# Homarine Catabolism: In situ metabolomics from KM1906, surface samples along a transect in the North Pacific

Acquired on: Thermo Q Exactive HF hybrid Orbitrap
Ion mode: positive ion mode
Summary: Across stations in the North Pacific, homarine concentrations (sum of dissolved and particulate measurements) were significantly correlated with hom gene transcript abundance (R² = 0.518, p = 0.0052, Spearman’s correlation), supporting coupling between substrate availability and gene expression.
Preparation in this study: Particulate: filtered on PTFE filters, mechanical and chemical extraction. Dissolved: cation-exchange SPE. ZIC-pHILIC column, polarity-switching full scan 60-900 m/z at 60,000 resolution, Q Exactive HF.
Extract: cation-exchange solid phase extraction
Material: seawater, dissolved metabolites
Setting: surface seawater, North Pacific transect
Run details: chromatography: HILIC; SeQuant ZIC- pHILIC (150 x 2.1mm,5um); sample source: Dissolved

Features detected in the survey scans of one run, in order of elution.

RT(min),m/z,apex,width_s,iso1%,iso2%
9.34,263.952,1.9e4,23,-,-
9.34,191.999,1.8e4,11,-,-
9.34,739.101,1.8e4,8,-,-
9.34,154.086,1.8e4,41,-,-
9.34,680.481,1.7e4,50,-,-
9.34,467.909,1.5e4,16,-,-
9.34,210.930,1.4e4,6,-,-
9.34,249.185,1.4e4,10,-,-
9.35,715.065,7.8e4,10,-,-
9.35,257.153,6.5e4,20,-,-
9.35,709.073,5.7e4,7,-,-
9.35,722.017,4.6e4,9,-,-
9.35,349.994,4.5e4,30,-,-
9.35,714.029,2.6e4,12,-,-
9.35,254.824,2.5e4,25,-,-
9.35,520.356,2.5e4,24,-,-
9.35,743.096,2.2e4,8,-,-
9.35,741.099,2.1e4,6,-,-
9.35,456.883,2.1e4,42,-,-
9.35,746.054,1.9e4,9,-,-
9.35,719.059,1.9e4,9,-,-
9.35,340.048,1.9e4,4,-,-
9.35,745.093,1.8e4,5,-,-
9.35,748.051,1.7e4,12,-,-
9.35,284.295,1.5e4,39,-,-
9.37,217.118,1.8e4,38,-,-
9.37,142.080,1.7e4,9,-,-
9.37,744.058,1.5e4,10,-,-
9.38,256.166,2.3e4,38,-,-
9.38,105.034,1.7e4,47,-,-
9.38,96.033,1.7e4,77,-,-
9.38,288.156,1.6e4,19,-,-
9.38,221.938,1.6e4,23,-,-
9.38,366.373,1.6e4,23,-,-
9.38,243.134,1.5e4,18,-,-
9.38,105.068,1.5e4,52,-,-
9.40,121.975,3.6e4,27,-,-
9.40,220.030,2.5e4,13,-,-
9.40,289.176,2.3e4,39,-,-
9.40,726.972,1.9e4,9,-,-
9.40,155.107,1.7e4,50,-,-
9.40,727.934,1.5e4,13,-,-
9.40,378.906,1.5e4,11,-,-
9.41,148.035,4.9e4,35,-,-
9.41,214.943,2.3e4,27,-,-
9.41,104.024,2.0e4,24,-,-
9.41,99.092,1.6e4,10,-,-
9.41,194.103,1.6e4,26,-,-
9.43,233.872,2.0e4,21,-,-
9.43,729.931,1.6e4,9,-,-
9.43,168.069,1.5e4,11,-,-
9.43,228.098,1.5e4,10,-,-
9.45,156.984,4.1e4,22,-,-
9.45,200.008,2.0e4,19,-,-
9.45,231.875,1.8e4,25,-,-
9.45,725.937,1.7e4,11,-,-
9.45,140.082,1.5e4,10,-,-
9.45,129.102,1.4e4,40,-,-
9.46,143.082,5.1e4,22,-,-
9.46,198.011,4.5e4,25,-,-
9.46,115.051,2.7e4,23,-,-
9.46,155.118,1.7e4,29,-,-
9.46,340.348,1.5e4,42,-,-
9.46,270.120,1.5e4,6,-,-
9.48,198.862,4.1e4,25,-,-
9.48,140.904,3.9e4,28,-,-
9.48,258.818,2.0e4,26,-,-
9.48,133.105,1.7e4,28,-,-
9.48,144.066,1.6e4,7,-,-
9.49,407.953,2.3e4,27,-,-
9.49,158.981,1.7e4,20,-,-
9.51,138.907,6.5e4,27,-,-
9.51,256.821,3.4e4,26,-,-
9.51,245.186,1.6e4,19,-,-
9.51,416.373,1.5e4,24,-,-
9.52,294.033,4.9e4,31,-,-
9.52,196.865,4.0e4,28,-,-
9.52,133.061,2.0e4,34,-,-
9.52,216.940,1.6e4,23,-,-
9.52,165.066,1.5e4,10,-,-
9.54,458.847,2.7e4,33,-,-
9.54,166.086,1.7e4,23,-,-
9.54,200.859,1.5e4,25,-,-
9.56,167.107,1.6e4,27,-,-
9.56,278.892,1.5e4,11,-,-
9.57,409.950,2.1e4,29,-,-
9.57,174.994,2.0e4,29,-,-
9.57,284.295,1.7e4,18,-,-
9.57,263.160,1.5e4,9,-,-
9.57,324.217,1.5e4,16,-,-
9.59,191.948,2.9e4,14,-,-
9.59,189.950,2.6e4,16,-,-
9.59,140.143,2.1e4,45,-,-
9.59,151.097,1.7e4,49,-,-
9.59,436.343,1.6e4,89,-,-
9.59,414.839,1.5e4,11,-,-
9.59,369.135,1.5e4,7,-,-
9.59,476.857,1.5e4,9,-,-
9.60,318.028,1.5e4,24,-,-
9.60,98.919,1.5e4,6,-,-
